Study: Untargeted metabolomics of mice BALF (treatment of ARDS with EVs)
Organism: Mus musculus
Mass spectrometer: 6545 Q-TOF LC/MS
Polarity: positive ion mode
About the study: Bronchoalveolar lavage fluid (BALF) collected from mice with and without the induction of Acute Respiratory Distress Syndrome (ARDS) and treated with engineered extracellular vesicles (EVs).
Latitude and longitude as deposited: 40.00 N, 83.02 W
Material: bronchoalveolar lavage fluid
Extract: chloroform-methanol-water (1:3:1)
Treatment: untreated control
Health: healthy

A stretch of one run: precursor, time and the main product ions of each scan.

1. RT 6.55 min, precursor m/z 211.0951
STRONG at m/z 203.906, 195.025, 192.952, 192.933, 174.874, 166.935, 158.975, 152.048, 151.921, 151.088, 146.939, 137.939, 136.934, 124.975, 104.976, 93.072, 84.960, 80.950, 56.962.
WEAK at m/z 195.052, 180.990, 155.807.

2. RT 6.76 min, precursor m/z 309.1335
STRONG at m/z 309.132, 125.021.
WEAK at m/z 291.086, 290.890, 263.121, 258.946, 245.896, 243.120, 236.143, 235.069, 228.961, 226.911, 222.910, 218.907, 207.097, 197.008, 196.092, 190.157, 173.943, 141.088, 84.962, 71.047.

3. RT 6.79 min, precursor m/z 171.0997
STRONG at m/z 171.099, 153.031, 152.981, 134.942.
WEAK at m/z 161.913, 157.933, 153.093, 152.945, 138.963, 138.879, 134.977, 125.105, 109.065, 106.958, 104.960, 74.928, 69.068.

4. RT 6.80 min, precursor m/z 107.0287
STRONG at m/z 89.019, 88.952, 75.003, 74.931, 59.007.
WEAK at m/z 107.028, 78.987, 56.964.

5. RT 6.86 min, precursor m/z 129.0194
STRONG at m/z 111.079, 109.026, 104.974, 101.006, 100.953, 100.932, 97.004, 84.960, 68.983.
WEAK at m/z 111.117, 96.935, 91.982, 56.942.

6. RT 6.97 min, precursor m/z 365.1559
STRONG at m/z 365.158, 347.171, 333.152, 321.123, 273.095, 233.071.
WEAK at m/z 319.193, 303.102, 301.124, 290.978, 277.094, 250.964, 247.844, 245.099, 234.910, 232.932, 215.053, 201.074, 185.080, 185.045, 171.059, 142.057.

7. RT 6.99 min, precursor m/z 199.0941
STRONG at m/z 199.093, 181.008, 166.960, 148.949, 138.988, 138.966, 120.954, 116.928, 112.023, 84.960.
WEAK at m/z 180.974, 176.896, 154.918, 150.998, 150.962, 135.020, 124.936, 104.961, 88.948.

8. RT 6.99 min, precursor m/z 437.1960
STRONG at m/z 437.199, 419.188, 393.190, 375.180.
WEAK at m/z 391.138, 381.316, 376.183, 375.220, 368.859, 362.447, 359.074, 349.186, 325.091, 285.126, 253.074, 242.867, 240.152, 221.113.

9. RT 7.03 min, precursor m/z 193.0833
STRONG at m/z 190.855, 178.995, 174.877, 161.017, 160.983, 160.940, 150.090, 149.028, 147.054, 135.043, 132.986, 131.010, 129.018, 128.964, 127.954, 118.911, 116.994, 114.989, 96.995, 84.959, 66.984.
WEAK at m/z 142.944.

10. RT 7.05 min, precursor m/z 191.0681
STRONG at m/z 172.931, 170.934, 163.013, 149.113, 145.044, 134.020, 128.942, 116.932, 114.986, 113.006, 88.977, 84.960, 81.030, 69.069.
WEAK at m/z 162.909, 144.991, 124.963, 85.068.

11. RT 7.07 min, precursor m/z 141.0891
STRONG at m/z 141.089, 108.956.
WEAK at m/z 124.980, 124.967, 123.005, 109.023, 89.017.

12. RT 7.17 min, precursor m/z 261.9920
STRONG at m/z 188.886, 185.909, 183.905, 128.026, 127.036, 124.008, 98.035.
WEAK at m/z 243.940, 219.874, 201.981, 139.022, 128.040, 114.985, 108.042, 80.947, 68.023.

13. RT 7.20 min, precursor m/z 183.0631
STRONG at m/z 148.923, 146.931, 140.953, 136.931, 133.025, 132.979, 126.969, 125.938, 123.080, 119.008, 118.963, 118.923, 95.086, 84.959.
WEAK at m/z 164.874, 155.043, 150.912, 147.079, 139.057, 135.094, 133.098, 103.013.

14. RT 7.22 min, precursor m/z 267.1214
STRONG at m/z 267.120, 235.034, 223.028, 222.875, 216.942, 212.946, 209.075, 203.108, 191.068, 190.005, 189.948, 179.103, 177.026, 70.066, 58.063.
WEAK at m/z 231.949, 220.885, 188.970, 179.085, 111.003, 95.047, 84.962.

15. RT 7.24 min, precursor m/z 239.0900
STRONG at m/z 239.089, 225.860, 220.907, 210.963, 206.956, 202.960, 202.945, 193.082, 188.999, 188.944, 183.916, 178.946, 174.937, 164.948, 162.938, 158.932, 144.934, 130.890, 84.957, 62.982, 58.064, 56.965.

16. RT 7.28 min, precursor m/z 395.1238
STRONG at m/z 321.122, 277.096.

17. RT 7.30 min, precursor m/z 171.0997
STRONG at m/z 171.100, 164.179, 152.978, 138.962, 138.922, 136.927, 134.941, 122.971, 121.004, 105.010, 104.957, 89.960, 74.932.
WEAK at m/z 134.973, 121.162, 120.952.

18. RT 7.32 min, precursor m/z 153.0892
STRONG at m/z 124.923, 121.003, 105.010, 102.943, 95.967, 93.031, 93.014, 92.899, 75.003, 58.958.
WEAK at m/z 122.973, 120.952, 116.931, 82.980, 77.021.

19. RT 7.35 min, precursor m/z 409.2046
STRONG at m/z 409.206, 391.196, 391.155, 377.181, 345.152, 277.097.
WEAK at m/z 363.132, 358.930, 335.091, 333.928, 327.902, 248.904, 243.122, 235.075, 233.070, 230.110, 229.911, 227.126, 214.114, 184.105, 84.044, 82.942.

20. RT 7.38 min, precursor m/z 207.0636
STRONG at m/z 207.065, 189.099, 189.052, 188.943, 179.897, 178.119, 174.929, 165.121, 163.060, 162.899, 156.981, 144.930, 142.819, 138.944, 129.034, 128.985, 122.109, 114.987, 84.961, 83.036.
WEAK at m/z 175.002, 159.000.

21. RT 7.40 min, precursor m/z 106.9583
STRONG at m/z 106.956, 97.974, 97.956, 93.012, 89.015, 88.955, 77.018, 75.003, 74.966, 74.931.
WEAK at m/z 105.008, 92.957, 89.063.

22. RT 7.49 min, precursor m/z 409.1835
STRONG at m/z 409.190, 391.193, 377.179, 345.153.
WEAK at m/z 391.165, 365.150, 361.150, 333.152, 321.126, 303.116, 277.127, 260.882, 259.095, 233.072, 215.091, 199.096, 186.087, 156.080, 155.072, 112.047, 111.037, 67.013.

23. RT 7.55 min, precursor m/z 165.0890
STRONG at m/z 147.040, 147.005, 146.961, 133.025, 132.987, 132.956, 130.924, 117.031, 116.994, 104.992, 103.016, 102.972, 101.008, 100.933, 97.959, 88.969, 88.912, 86.953, 84.963, 73.003, 68.979, 56.940.

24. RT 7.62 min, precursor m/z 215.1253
STRONG at m/z 215.125, 140.916, 136.931, 135.006, 84.956.
WEAK at m/z 182.976, 181.919, 171.031, 169.047, 165.040, 160.941, 160.904, 158.906, 155.027, 154.907, 150.914, 144.982, 132.903, 119.012, 111.079, 108.964, 98.976.

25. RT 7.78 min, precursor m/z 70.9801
STRONG at m/z 70.981.
WEAK at m/z 53.039.

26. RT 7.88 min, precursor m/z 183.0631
STRONG at m/z 183.062, 147.043, 138.913, 136.932, 135.026, 133.025, 132.902, 118.918, 111.030, 108.962, 103.013, 88.961.
WEAK at m/z 150.998, 136.970, 132.977, 130.966, 123.951, 118.112, 99.087.

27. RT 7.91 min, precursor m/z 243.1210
STRONG at m/z 243.121, 224.905, 210.959, 210.942, 197.048, 192.935, 178.887, 149.086, 84.960.
WEAK at m/z 225.933, 224.935, 211.081, 210.897, 206.929, 206.899, 178.978, 178.927, 160.931, 149.023, 137.094, 61.040, 55.018.

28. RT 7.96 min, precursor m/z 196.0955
STRONG at m/z 196.096, 177.987, 57.068.
WEAK at m/z 178.032, 177.962, 163.975, 162.992, 152.927, 149.956, 126.948.

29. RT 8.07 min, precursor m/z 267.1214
STRONG at m/z 267.120, 250.936, 231.101, 221.106, 220.879, 216.977, 216.943, 205.887, 205.122, 202.951, 178.951, 153.102, 144.958, 138.027, 136.930, 98.974, 56.048.
WEAK at m/z 261.329, 190.939, 188.949, 139.049, 58.962.

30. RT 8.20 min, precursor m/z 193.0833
STRONG at m/z 193.085, 146.980.
WEAK at m/z 178.990, 175.021, 174.952, 164.986, 161.015, 160.986, 149.045, 147.012, 137.015, 135.001, 132.900, 128.964, 120.982, 107.010, 106.962, 100.971, 87.044.
